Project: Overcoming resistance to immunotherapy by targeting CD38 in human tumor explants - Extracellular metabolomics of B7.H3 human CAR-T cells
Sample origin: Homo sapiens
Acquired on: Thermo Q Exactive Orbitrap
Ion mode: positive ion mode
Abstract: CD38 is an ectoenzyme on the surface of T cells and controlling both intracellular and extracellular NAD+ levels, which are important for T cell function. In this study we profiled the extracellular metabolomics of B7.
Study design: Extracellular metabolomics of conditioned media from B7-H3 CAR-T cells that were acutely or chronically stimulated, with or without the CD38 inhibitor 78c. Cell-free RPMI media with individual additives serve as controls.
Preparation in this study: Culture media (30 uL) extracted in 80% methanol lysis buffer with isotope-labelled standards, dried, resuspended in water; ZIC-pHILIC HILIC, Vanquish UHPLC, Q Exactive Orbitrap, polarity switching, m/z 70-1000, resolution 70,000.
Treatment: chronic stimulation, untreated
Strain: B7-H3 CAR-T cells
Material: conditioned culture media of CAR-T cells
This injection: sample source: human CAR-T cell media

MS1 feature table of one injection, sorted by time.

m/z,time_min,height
132.061,5.91,2.3e6
106.086,5.91,1.2e6
175.119,5.91,7.8e5
91.107,5.91,3.5e5
416.260,5.91,3.5e5
195.038,5.93,1.1e6
132.119,5.93,8.8e5
132.114,5.93,8.3e5
86.076,5.93,7.4e5
351.186,5.93,5.5e5
118.101,5.93,5.5e5
135.110,5.93,4.9e5
87.102,5.93,4.7e5
134.102,5.93,3.8e5
176.066,5.95,2.4e6
86.099,5.95,2.1e6
118.080,5.95,1.7e6
176.139,5.95,1.2e6
223.165,5.95,1.0e6
258.108,5.95,4.7e5
132.143,5.97,2.3e6
80.050,5.97,9.7e5
139.122,5.97,4.9e5
217.082,5.99,1.1e6
118.052,6.01,1.8e6
118.101,6.01,9.1e5
118.095,6.01,8.4e5
118.073,6.01,8.1e5
82.065,6.01,7.9e5
118.077,6.01,7.9e5
288.192,6.01,6.0e5
174.132,6.01,4.9e5
118.092,6.03,2.6e6
119.083,6.07,3.1e6
233.113,6.07,7.2e5
86.118,6.07,6.8e5
140.068,6.09,3.2e6
257.147,6.09,2.2e6
120.066,6.09,1.6e6
86.094,6.09,1.5e6
127.087,6.09,1.3e6
156.042,6.09,5.5e5
118.066,6.10,1.4e6
123.040,6.10,3.2e5
225.087,6.14,1.9e6
181.097,6.14,9.1e5
248.149,6.14,8.9e5
239.086,6.14,5.2e5
119.084,6.16,1.4e6
90.066,6.16,8.9e5
228.098,6.16,5.7e5
277.103,6.16,5.4e5
118.122,6.16,5.2e5
203.055,6.16,4.7e5
134.035,6.18,2.5e6
207.104,6.18,6.5e5
223.108,6.18,4.7e5
337.162,6.18,4.7e5
150.050,6.20,1.0e6
276.108,6.20,7.3e5
153.057,6.20,6.4e5
249.108,6.20,3.9e5
150.051,6.22,1.9e6
173.056,6.22,1.2e6
188.078,6.22,7.9e5
171.028,6.24,4.6e5
273.160,6.24,3.7e5
143.073,6.26,1.0e6
377.145,6.26,5.4e5
227.079,6.28,1.0e6
322.107,6.28,6.9e5
189.068,6.28,6.9e5
243.053,6.28,6.3e5
150.079,6.28,3.8e5
322.176,6.28,3.2e5
132.081,6.30,3.4e6
409.187,6.30,1.4e6
206.095,6.30,1.0e6
151.064,6.30,8.8e5
160.108,6.30,7.6e5
142.123,6.30,4.5e5
150.046,6.30,4.4e5
195.077,6.30,3.9e5
151.058,6.32,3.3e6
170.060,6.32,2.4e6
208.118,6.32,2.0e6
150.067,6.32,1.1e6
130.065,6.32,1.0e6
194.022,6.32,8.2e5
150.011,6.32,8.0e5
117.057,6.32,7.9e5
133.026,6.32,7.0e5
160.076,6.32,6.0e5
133.036,6.32,5.9e5
291.116,6.32,3.5e5
282.120,6.33,2.9e6
112.051,6.33,2.7e6
188.080,6.33,1.3e6
142.065,6.33,6.2e5
157.072,6.33,4.5e5
